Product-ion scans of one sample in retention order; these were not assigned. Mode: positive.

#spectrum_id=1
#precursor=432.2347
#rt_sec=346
m/z           rel. int. [%]
===========================
321.2364      100
394.8910      87
337.2148      78
227.1078      77
226.9524      68
404.4224      68
215.1453      65
258.0125      65
362.1572      64
135.0792      63
105.0606      62
394.9899      60
334.8542      59
380.7449      58

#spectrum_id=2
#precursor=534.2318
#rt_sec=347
m/z           rel. int. [%]
===========================
279.1892      100
421.0888      49
363.8481      32
520.2406      31
456.9948      29
314.1525      29
348.7976      29
192.0948      28
438.2316      28
189.1715      28
446.2042      28
302.0952      27
420.0848      27
274.1033      26

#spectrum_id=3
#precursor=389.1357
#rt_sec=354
m/z           rel. int. [%]
===========================
309.2047      100
310.2060      17
190.0186      14
259.1875      11
348.1647      11
130.0099      11
309.1194      11
150.0063      10
317.0485      10
211.0963      10
223.1671      10
381.7054      10
131.0694      9
187.1548      9

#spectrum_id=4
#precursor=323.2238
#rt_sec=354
m/z           rel. int. [%]
===========================
321.2390      100
323.2205      18
193.0860      16
321.1755      14
201.0392      12
237.1858      11
187.1449      10
303.2258      10
135.0842      10
185.1348      10
261.1486      10
119.0841      9
138.0561      9
223.1653      9

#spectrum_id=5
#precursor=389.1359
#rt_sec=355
m/z           rel. int. [%]
===========================
309.2041      100
389.1316      35
310.2091      14
255.1921      6
343.2242      6
387.2871      4

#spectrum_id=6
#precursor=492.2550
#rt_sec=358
m/z           rel. int. [%]
===========================
492.2499      100
490.2688      44
490.3133      36
159.1248      13
231.0666      12
304.0681      12
247.1417      11
467.2397      11
363.3265      11
444.9035      10
471.7677      10
226.9532      10
265.1100      10
288.9269      10

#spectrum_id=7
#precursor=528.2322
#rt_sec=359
m/z           rel. int. [%]
===========================
528.2269      100
370.2323      12
124.0672      11
128.0231      11
233.0830      10
255.0914      10
197.0395      10
154.1171      10
449.8832      10
252.0210      9
340.2310      9
196.1020      9
198.0407      9
298.2565      9

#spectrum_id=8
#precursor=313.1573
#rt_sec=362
m/z           rel. int. [%]
===========================
313.1566      100
269.1464      14
248.9001      11
235.1257      10
226.9504      10
288.1472      10
272.2947      9
311.2151      9
237.0765      8
261.9285      8
273.0125      8
259.1181      7
251.1814      7
196.1383      7

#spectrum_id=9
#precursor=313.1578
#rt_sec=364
m/z           rel. int. [%]
===========================
313.1552      100
252.1316      17
165.1247      12
153.1010      9
194.2312      9
236.1032      9
283.1965      9
181.0189      8
279.2298      8
225.0448      8
233.0737      8
109.1033      8
138.9631      8
147.1183      8

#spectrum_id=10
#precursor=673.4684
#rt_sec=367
m/z           rel. int. [%]
===========================
359.2158      100
360.2198      25
391.1233      15
341.2042      11
215.0970      11
245.1095      9
309.2039      9
363.2572      9
305.1449      8
304.1828      6
357.1855      6
357.6934      6
237.1867      6
671.4286      5

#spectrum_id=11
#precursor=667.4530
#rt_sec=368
m/z           rel. int. [%]
===========================
275.1175      100
353.1992      96
257.1066      76
239.0942      46
335.1906      43
371.2105      43
301.1407      35
535.3307      29
240.0965      28
439.2318      26
372.2164      22
336.1900      18
258.1132      18
391.1284      18

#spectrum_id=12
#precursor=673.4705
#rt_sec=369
m/z           rel. int. [%]
===========================
359.2169      100
360.2206      32
341.2097      15
216.1110      14
245.1129      14
309.2048      13
257.1068      10
353.1988      8
231.0950      8
116.9897      7
342.2085      7
337.2367      7
279.1176      7
361.2252      7

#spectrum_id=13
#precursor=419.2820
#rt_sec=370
m/z           rel. int. [%]
===========================
419.2760      100
338.2449      12
359.2156      6
151.1082      6
321.2054      6
337.2330      6
390.2177      6
245.1128      6
339.2394      6
308.2990      5
155.0724      5
105.0695      5
372.2184      5
231.1334      5

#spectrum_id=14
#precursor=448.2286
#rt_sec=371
m/z           rel. int. [%]
===========================
448.2239      100
337.2372      6
338.2400      1
235.1297      1
397.2468      1
239.0952      1
322.0868      1
383.1389      1
425.2491      1
335.1964      1
446.2431      1
396.2441      1
395.2495      1
445.2499      1

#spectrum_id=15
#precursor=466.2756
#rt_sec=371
m/z           rel. int. [%]
===========================
466.2709      100
257.1075      7
391.1321      7
463.2945      6
309.2041      6
389.1298      5
464.3104      4
392.1361      4
390.1363      3
196.0769      3
97.0923       3
448.2621      3
55.0275       3
209.0839      3

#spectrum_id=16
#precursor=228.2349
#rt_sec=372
m/z           rel. int. [%]
===========================
228.2322      100
123.0828      10
151.1105      10
145.9307      9
184.9704      9
186.1036      8
102.0944      8
119.0216      8
168.0990      8
198.7750      8
93.0702       7
216.1256      7
97.1002       7
149.1357      7

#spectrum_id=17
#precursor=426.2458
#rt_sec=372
m/z           rel. int. [%]
===========================
394.2495      100
394.2159      87
396.2459      81
396.2130      60
395.2161      40
188.0836      32
395.2570      28
135.0797      25
188.0453      21
426.2413      20
152.1084      18
424.3083      16
424.2185      16
171.0214      15

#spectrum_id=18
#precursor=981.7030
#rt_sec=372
m/z           rel. int. [%]
===========================
667.4443      100
353.1996      100
257.1049      80
335.1889      67
535.3290      59
275.1165      44
239.0952      41
668.4473      35
371.2112      35
354.2039      26
359.2171      24
439.2346      21
336.1936      21
631.4218      14

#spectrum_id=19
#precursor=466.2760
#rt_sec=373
m/z           rel. int. [%]
===========================
466.2700      100
463.3037      3
391.1273      2
389.1240      2
464.2863      2
353.2012      2
464.2573      2
464.3046      2
247.0855      2
372.2028      2
464.2699      1
309.2104      1
338.1785      1
252.0998      1

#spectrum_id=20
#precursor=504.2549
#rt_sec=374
m/z           rel. int. [%]
===========================
504.2502      100
444.2167      11
192.1004      8
247.1670      7
221.9420      6
391.1295      6
310.1256      6
148.0635      5
438.2470      5
338.0799      5
164.1060      5
130.0447      5
275.1208      5
421.2252      5

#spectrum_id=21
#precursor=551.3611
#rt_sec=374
m/z           rel. int. [%]
===========================
551.3541      100
235.1288      12
337.2397      11
335.1898      9
215.0869      8
465.2473      7
152.9852      6
351.1750      6
444.9506      6
107.9673      5
167.1381      5
390.3631      5
380.0798      5
185.0057      5

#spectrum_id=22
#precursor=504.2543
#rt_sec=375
m/z           rel. int. [%]
===========================
504.2491      100
502.2270      5
469.2338      5
488.2504      4
444.2297      4
148.0730      4
229.0669      4
263.0707      4
446.2394      3
489.2535      3
127.0320      3
131.0527      3
277.1011      3
408.2380      3

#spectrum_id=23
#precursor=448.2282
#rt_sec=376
m/z           rel. int. [%]
===========================
446.2418      100
448.2304      52
337.2327      16
152.1077      6
396.2484      5
338.2408      5
446.3224      5
439.1927      4
211.0594      4
234.1257      4
290.9947      4
292.1160      4
397.2399      4
177.1268      4

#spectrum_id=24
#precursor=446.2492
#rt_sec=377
m/z           rel. int. [%]
===========================
446.2448      100
337.2351      1
394.2477      1

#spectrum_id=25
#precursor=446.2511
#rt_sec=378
m/z           rel. int. [%]
===========================
446.2459      100
444.2314      1

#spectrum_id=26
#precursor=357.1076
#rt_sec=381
m/z           rel. int. [%]
===========================
357.1034      100
353.2020      20
229.0790      19
277.1737      15
311.1459      9
211.0640      9
135.0407      8
257.1058      8
341.2066      8
212.0714      7
349.9489      7
215.0803      6
249.0820      6
145.0186      6

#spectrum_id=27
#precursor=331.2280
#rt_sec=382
m/z           rel. int. [%]
===========================
331.2244      100
279.2253      13
311.2617      10
247.0917      9
133.1006      9
107.0881      9
167.1019      8
237.1253      8
93.0682       8
279.1089      8
219.2110      8
135.1171      8
163.1462      8
271.2068      7

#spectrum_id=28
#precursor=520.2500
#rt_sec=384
m/z           rel. int. [%]
===========================
520.2447      100
518.3182      1
247.0608      1
223.1709      1
462.2194      1
484.2825      1
492.3012      1
518.1927      1
503.2154      1
156.0325      1
166.0871      1
400.2559      1
331.1203      1
490.2872      1

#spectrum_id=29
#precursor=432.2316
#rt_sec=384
m/z           rel. int. [%]
===========================
432.2280      100
211.0625      16
180.0189      15
337.2470      14
357.1076      12
331.2212      12
429.3176      11
207.1045      10
205.0550      9
226.0429      9
170.0525      8
358.1127      8
263.1666      8
199.0754      8

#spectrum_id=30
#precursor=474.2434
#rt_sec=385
m/z           rel. int. [%]
===========================
474.2371      100
414.2202      45
440.2537      29
408.2271      27
416.2135      22
211.0636      14
149.0612      13
472.2834      13
184.0514      12
409.2334      12
264.1327      11
394.4429      11
322.2225      10
336.1471      10

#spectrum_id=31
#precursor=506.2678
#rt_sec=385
m/z           rel. int. [%]
===========================
506.2623      100
504.2479      68
381.1823      28
263.0697      24
304.0717      24
226.0862      17
265.0616      17
488.2523      16
148.0804      13
476.3583      13
489.2551      13
153.0911      13
168.0087      13
229.0728      12

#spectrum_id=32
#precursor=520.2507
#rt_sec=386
m/z           rel. int. [%]
===========================
520.2448      100

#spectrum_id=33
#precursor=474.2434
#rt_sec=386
m/z           rel. int. [%]
===========================
474.2370      100
442.2544      46
440.2543      36
472.2788      26
414.2155      24
408.2314      21
184.0476      15
149.0553      15
202.0617      14
185.0352      13
336.1905      13
121.0633      13
182.0884      12
415.2146      12

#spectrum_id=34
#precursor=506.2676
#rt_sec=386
m/z           rel. int. [%]
===========================
506.2605      100
504.2467      99
263.0640      21
360.1576      18
304.0720      13
488.2447      12
471.2355      11
280.0670      11
459.2162      11
444.2194      10
210.0746      10
426.9970      10
121.0665      10
164.0726      10

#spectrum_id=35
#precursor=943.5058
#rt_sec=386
m/z           rel. int. [%]
===========================
446.2433      100
448.2410      27
447.2459      26
520.2432      24
522.2407      11
521.2448      7
449.2430      6

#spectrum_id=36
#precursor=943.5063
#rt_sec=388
m/z           rel. int. [%]
===========================
446.2433      100
448.2408      32
520.2424      27
447.2457      23
522.2413      9
449.2441      7
521.2474      7

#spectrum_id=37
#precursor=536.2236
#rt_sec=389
m/z           rel. int. [%]
===========================
536.2178      100
520.2454      7
466.2324      6
135.1217      5
491.4599      5
123.1159      4
288.0526      4
503.8449      4
420.1744      4
358.1602      4
367.3318      4
395.1624      4
426.1672      4
280.9138      4

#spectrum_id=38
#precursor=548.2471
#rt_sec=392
m/z           rel. int. [%]
===========================
490.2179      100
147.0456      63
440.1425      61
488.2076      49
432.1936      49
522.1238      41
278.1188      36
412.1282      36
232.0809      35
520.2476      35
341.1708      34
531.7345      34
242.0594      33
545.3014      33

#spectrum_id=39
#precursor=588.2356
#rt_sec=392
m/z           rel. int. [%]
===========================
520.2431      100
522.2424      36
521.2443      28
523.2396      7
586.2115      7
166.0077      6
392.2598      5
414.1748      5
560.3479      4
208.0691      4
397.2255      4

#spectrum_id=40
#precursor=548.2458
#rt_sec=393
m/z           rel. int. [%]
===========================
548.2380      100
488.2127      16
538.7387      10
489.2173      10
522.2339      9
524.2244      7
538.2385      5
440.1568      5
160.9929      5
499.2411      5
288.1943      4
447.1562      4
260.0669      4
312.1893      4

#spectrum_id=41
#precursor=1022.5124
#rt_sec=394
m/z           rel. int. [%]
===========================
520.2443      100
522.2428      79
521.2479      55
523.2450      27
524.2461      5

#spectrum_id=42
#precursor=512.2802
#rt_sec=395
m/z           rel. int. [%]
===========================
512.2786      100
466.2318      34
498.2633      29
297.1089      26
405.1535      21
467.2436      20
482.2232      18
147.0505      16
128.0258      15
234.1070      15
246.1122      14
165.0530      14
183.0239      14
468.2409      13

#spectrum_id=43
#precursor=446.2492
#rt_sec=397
m/z           rel. int. [%]
===========================
444.2265      100
411.2320      11

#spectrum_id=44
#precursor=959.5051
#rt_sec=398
m/z           rel. int. [%]
===========================
462.2391      100
520.2441      47
464.2367      30
463.2411      21
522.2421      13
521.2469      13
465.2386      8

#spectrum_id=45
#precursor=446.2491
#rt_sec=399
m/z           rel. int. [%]
===========================
446.2431      100
444.2267      49
411.2311      3

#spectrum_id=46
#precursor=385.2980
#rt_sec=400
m/z           rel. int. [%]
===========================
163.1471      100
143.1413      79
223.1664      42
241.1621      37
121.0641      37
106.0259      36
105.0691      35
182.1204      35
95.0888       34
144.1425      34
312.1394      33
187.1495      33
178.1649      32
329.2773      32

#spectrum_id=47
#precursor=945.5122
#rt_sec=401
m/z           rel. int. [%]
===========================
446.2435      100
448.2406      42
520.2421      29
447.2441      24
522.2449      19
521.2446      6
449.2433      6
523.2444      5

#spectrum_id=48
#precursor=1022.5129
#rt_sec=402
m/z           rel. int. [%]
===========================
520.2440      100
522.2413      88
521.2460      60
523.2438      23
524.2432      6

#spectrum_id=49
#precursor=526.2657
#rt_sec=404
m/z           rel. int. [%]
===========================
523.2437      100
524.2504      34
250.1895      9
260.0652      9
522.2542      8
352.7646      7
167.0708      6
501.1585      6
137.0647      6
154.1241      6
359.9921      6
505.3369      6
257.7771      6
247.0538      6

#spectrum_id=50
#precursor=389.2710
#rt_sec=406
m/z           rel. int. [%]
===========================
389.2665      100
323.2152      26
221.1113      19
345.1978      15
192.0707      14
324.2233      13
355.6669      13
222.1193      11
369.3168      11
224.1961      10
309.1992      10
371.2467      10
334.0881      10
296.1014      10

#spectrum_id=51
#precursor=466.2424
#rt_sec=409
m/z           rel. int. [%]
===========================
464.2366      100
463.2384      35
464.3055      24
463.3052      19
164.0671      11
207.0978      8
200.0501      8
271.1536      7
378.2185      6
415.7102      6
350.2681      5
399.2578      5
426.2254      5
382.2657      5

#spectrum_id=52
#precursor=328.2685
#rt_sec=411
m/z           rel. int. [%]
===========================
294.2785      100
295.2816      15
326.3042      13
156.1413      8
326.3769      5
182.1497      5
296.2799      4

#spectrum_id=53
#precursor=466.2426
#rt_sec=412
m/z           rel. int. [%]
===========================
464.2366      100
463.2424      17
355.1204      10
253.1461      10
462.2437      8
463.3053      7
132.0876      7
213.0738      7
386.9998      6
148.0558      6
216.0197      6
189.0600      6
147.0430      6
260.0702      6

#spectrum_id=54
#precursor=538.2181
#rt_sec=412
m/z           rel. int. [%]
===========================
536.2194      100
535.3362      19
165.0091      17
516.9570      17
536.5720      16
518.5962      13
135.0450      12
418.2827      12
189.0545      12
249.8955      11
416.7417      11
147.0391      11
236.9594      11
508.3650      11

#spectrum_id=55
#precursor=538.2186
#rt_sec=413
m/z           rel. int. [%]
===========================
538.2106      100
536.2186      21
290.2074      2
165.0041      2
507.7553      2
355.1194      2
146.0819      2
180.1494      2
442.8445      2
478.1963      2
363.1440      1
200.0532      1
213.2707      1
498.8848      1

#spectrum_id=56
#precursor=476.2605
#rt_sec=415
m/z           rel. int. [%]
===========================
227.1145      100
163.0737      91
223.1821      81
408.2554      81
203.1042      73
267.0894      72
474.2534      66
192.1119      65
105.0670      63
446.2031      63
130.1098      62
241.8671      62
278.2105      62
388.2018      62

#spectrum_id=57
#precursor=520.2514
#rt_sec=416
m/z           rel. int. [%]
===========================
517.3680      100
486.1939      76
165.0129      57
166.0023      56
405.0876      56
517.3150      56
518.3271      56
263.1591      51
518.2227      51
268.1376      42
398.1334      41

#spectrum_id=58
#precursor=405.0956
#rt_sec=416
m/z           rel. int. [%]
===========================
278.1736      100
403.2494      97
277.1773      87
213.0728      73
90.9739       67
241.1805      67
319.3950      67
362.2037      65
136.0388      64
403.3518      63
165.1317      60
121.9524      59
339.6648      59
365.8066      59

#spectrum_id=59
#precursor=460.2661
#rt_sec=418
m/z           rel. int. [%]
===========================
172.0509      100
389.1640      95
239.0963      93
171.1828      90
379.2104      88
430.5237      88
95.0830       86
371.2545      86
382.0484      81
287.0330      80
398.9126      80
429.3807      78
219.0929      76
295.9715      76

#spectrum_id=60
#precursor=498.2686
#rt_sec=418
m/z           rel. int. [%]
===========================
466.2339      100
467.2380      36
200.0459      27
183.0196      19
147.0436      19
468.2310      18
498.2658      18
164.0698      17
406.2091      16
495.5697      11
236.1974      10
370.2375      10
166.0599      9
155.0221      9

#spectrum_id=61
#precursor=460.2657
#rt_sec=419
m/z           rel. int. [%]
===========================
460.2608      100
323.2338      1
422.2445      1
451.2131      1
361.2357      1
392.3900      1
418.0759      1
406.6847      1
144.0042      1
180.7938      1
457.3162      1
168.1375      1
429.7770      1
458.2860      1

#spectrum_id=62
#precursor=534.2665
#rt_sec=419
m/z           rel. int. [%]
===========================
534.2605      100
532.2231      10
227.0700      8
532.3056      8
301.1464      7
478.2010      6
433.2327      6
194.9359      6
209.0549      6
162.0550      6
277.1739      5
367.1140      5
233.1705      5
262.9210      5

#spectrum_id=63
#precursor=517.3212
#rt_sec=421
m/z           rel. int. [%]
===========================
484.2046      100
137.0550      84
514.2910      76
483.2478      68
515.3203      67
482.2596      62
185.0186      61
388.8928      56
513.9931      56
475.0982      54
484.2798      54
219.0662      50
312.1885      50
332.1299      50

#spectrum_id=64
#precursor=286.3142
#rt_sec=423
m/z           rel. int. [%]
===========================
286.3107      100
284.3319      15
220.9329      9
252.1971      9
163.1483      8
155.1831      8
213.8636      7
213.0903      7
222.1369      6
179.1436      6
245.1151      6
238.1124      6
258.0932      6
245.1805      5

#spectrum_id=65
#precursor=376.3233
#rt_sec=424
m/z           rel. int. [%]
===========================
333.1378      100
326.9322      73
345.1661      70
181.1254      67
342.9625      64
220.9256      63
335.2199      63
135.1143      61
206.9279      61
217.0884      61
307.1146      61
315.2372      59
334.1418      57
222.1429      53

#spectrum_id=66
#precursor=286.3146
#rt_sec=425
m/z           rel. int. [%]
===========================
286.3109      100
284.3300      15
284.3000      10
145.0495      7
107.0838      5
204.0385      5
62.9332       5
234.1892      5
263.1432      5
131.0832      5
203.1781      5
275.1398      5
88.9057       4
268.2975      4

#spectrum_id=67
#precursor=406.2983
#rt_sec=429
m/z           rel. int. [%]
===========================
406.2924      100
307.2690      15
165.1297      13
373.2748      13
388.2859      12
203.1418      11
267.1651      11
307.1853      10
135.0755      10
169.0420      10
239.1029      10
166.0439      10
321.1589      10
368.1752      10

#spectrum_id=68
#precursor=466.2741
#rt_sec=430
m/z           rel. int. [%]
===========================
466.2694      100
463.2532      18
464.3074      18
262.9221      16
379.2333      13
429.0312      12
135.0524      11
135.0801      11
429.1673      11
437.2020      11
464.2468      10
207.1147      10
284.9841      10
128.1059      9

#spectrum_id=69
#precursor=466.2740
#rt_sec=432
m/z           rel. int. [%]
===========================
466.2703      100
463.3077      18
128.1070      14
464.3050      11
463.2717      10
419.2857      10
242.1063      10
464.2398      9
463.1830      9
172.0774      8
369.0922      8
119.0802      8
247.2170      8
401.4252      8

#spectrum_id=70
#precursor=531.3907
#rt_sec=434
m/z           rel. int. [%]
===========================
531.3829      100
293.2068      22
263.1235      20
500.1913      16
145.1002      14
279.1656      13
432.2177      13
54.9390       12
107.0882      12
277.0054      12
529.2767      11
244.1417      10
165.0735      10
177.1655      10

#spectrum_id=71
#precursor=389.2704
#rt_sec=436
m/z           rel. int. [%]
===========================
293.2085      100
294.2109      17
285.1431      14
338.1172      13
264.1938      11
374.2969      10
119.0888      10
369.2360      9
189.1698      9
270.2539      8
109.0970      8
262.1831      8
242.7877      8
171.9807      7

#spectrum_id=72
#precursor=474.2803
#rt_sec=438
m/z           rel. int. [%]
===========================
443.6533      100
369.1527      98
382.8074      98
165.0911      93
214.8837      84
413.3369      84
420.2676      84
439.7597      81
420.7001      79
199.1481      77
294.2095      77
346.1767      77
233.1796      74
319.2285      74

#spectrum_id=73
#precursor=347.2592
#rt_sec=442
m/z           rel. int. [%]
===========================
347.2558      100
345.2316      13
285.1705      12
261.1382      10
158.9293      9
222.0963      9
287.1686      9
299.2266      9
316.6567      8
327.1848      8
141.0728      8
210.1846      7
99.0453       7
304.2212      7

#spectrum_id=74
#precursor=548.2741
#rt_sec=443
m/z           rel. int. [%]
===========================
548.2731      100
546.2803      11
205.8681      7
161.0613      6
483.9937      6
136.0765      6
323.2558      6
262.1873      6
445.2484      6
151.9827      5
294.2171      5
480.8469      5
105.0715      5
203.2610      5

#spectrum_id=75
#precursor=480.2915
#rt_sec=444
m/z           rel. int. [%]
===========================
480.2862      100
179.1122      3
336.1799      2
386.1284      2
262.1957      2
357.2419      2
455.0556      2
465.3820      2
285.1386      2
111.0596      2
223.1680      2
477.3322      2
293.2158      2
137.0974      2

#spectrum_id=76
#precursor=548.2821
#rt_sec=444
m/z           rel. int. [%]
===========================
320.1790      100
545.3798      93
105.1367      91
546.3286      83
528.3268      77
482.3269      74
390.2607      72
457.4997      72
225.1074      71
222.0101      70
345.2781      70
437.2102      70
453.2872      68
281.1358      67

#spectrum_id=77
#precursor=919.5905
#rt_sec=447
m/z           rel. int. [%]
===========================
534.2590      100
535.2636      37
536.2541      35
408.3064      25
537.2570      16
214.1826      14
409.3067      11
270.2423      9
551.2347      6
538.2605      6
407.2759      5
410.2900      5
550.2895      5
242.2064      4

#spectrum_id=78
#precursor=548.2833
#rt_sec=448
m/z           rel. int. [%]
===========================
510.3345      100
301.1749      62
164.8555      52
475.2623      50
254.0741      50
246.0659      48
278.0914      48
377.9589      48
449.2609      46
545.3877      46
275.1261      45
480.2860      44
155.0714      43
169.0516      43

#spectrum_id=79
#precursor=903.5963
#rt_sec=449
m/z           rel. int. [%]
===========================
534.2580      100
536.2561      62
535.2594      35
392.3105      24
537.2542      15
273.1748      8
262.1762      8
263.1855      7
393.3228      5
374.3049      5
773.5554      4
408.3057      4
548.2820      4
534.3403      4

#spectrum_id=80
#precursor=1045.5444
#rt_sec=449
m/z           rel. int. [%]
===========================
534.2576      100
536.2564      25
535.2615      18
537.2584      9
457.1700      5
777.4906      5
502.2716      5
612.3742      4
690.3256      4
345.1693      4
778.4772      4

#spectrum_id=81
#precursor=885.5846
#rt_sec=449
m/z           rel. int. [%]
===========================
374.3017      100
375.3070      32
534.2571      23
536.2557      11
537.2589      9
376.3077      8
535.2607      6
538.2598      4
502.2314      4

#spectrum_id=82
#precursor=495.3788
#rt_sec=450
m/z           rel. int. [%]
===========================
285.1744      100
303.1839      83
267.1622      70
371.2971      55
380.2991      25
229.2149      22
371.8026      21
362.2967      20
466.2439      19
495.3716      19
362.8033      12
268.1696      11
455.3038      10
286.1752      10

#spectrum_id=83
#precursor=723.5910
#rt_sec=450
m/z           rel. int. [%]
===========================
374.3034      100
495.3710      27
285.1741      23
375.3059      18
513.3810      16
267.1643      16
303.1859      13
496.3701      10
268.1648      5
721.4624      5
286.1754      4

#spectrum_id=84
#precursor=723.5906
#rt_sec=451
m/z           rel. int. [%]
===========================
374.3023      100
375.3069      32
495.3696      18
303.1809      11
267.1637      9
285.1719      8
513.3816      6
721.4671      5
496.3754      4

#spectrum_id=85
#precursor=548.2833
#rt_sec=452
m/z           rel. int. [%]
===========================
548.2751      100
546.3801      1
314.1205      1
510.3298      1
433.2313      1
282.1304      1
545.3497      1
273.1814      1
432.2223      1
173.0281      1
527.5974      1
512.6849      1
349.2034      1
460.2188      1

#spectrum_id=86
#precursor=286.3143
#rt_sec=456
m/z           rel. int. [%]
===========================
98.0256       100
229.2114      84
267.1613      84
105.0731      75
239.2051      75
202.0365      74
191.0735      64
172.1159      61
235.2080      57
211.2008      54
207.9653      53
123.1155      50
284.2043      50
207.1764      49

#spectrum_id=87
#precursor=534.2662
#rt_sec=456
m/z           rel. int. [%]
===========================
534.2600      100
267.1627      37
303.1820      35
495.3633      35
285.1743      31
293.2125      25
532.3874      23
513.3784      15
531.3193      14
531.3837      13
304.2207      12
278.2411      11
450.1514      10
513.2262      10

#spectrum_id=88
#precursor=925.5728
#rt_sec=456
m/z           rel. int. [%]
===========================
474.2739      100
476.2718      36
475.2756      29
477.2729      8
922.0112      4

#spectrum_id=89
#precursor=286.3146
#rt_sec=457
m/z           rel. int. [%]
===========================
267.1596      100
284.2894      89
92.1125       53
173.1068      51
243.9357      50
256.1404      46
123.1155      45
229.2189      44
249.1316      40
207.1733      38
227.1804      38
189.0216      37
243.8735      37
207.0624      36

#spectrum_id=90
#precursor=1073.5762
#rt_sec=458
m/z           rel. int. [%]
===========================
548.2761      100
550.2745      33
549.2790      29
551.2777      7

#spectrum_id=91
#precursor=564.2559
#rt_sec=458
m/z           rel. int. [%]
===========================
564.2485      100
362.9263      9
217.0827      8
497.3124      8
470.7019      8
412.0914      8
251.2059      7
165.0935      7
250.2260      7
562.3039      6
342.1341      6
480.2827      6
158.9615      6
272.1969      6

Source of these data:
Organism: Cyanobacteria
Instrument: maXis
Preparation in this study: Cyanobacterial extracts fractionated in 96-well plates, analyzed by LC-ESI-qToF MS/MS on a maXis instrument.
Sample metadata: method: LC-ESI-qToF MS/MS, maXis
Data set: Cyanobacteria
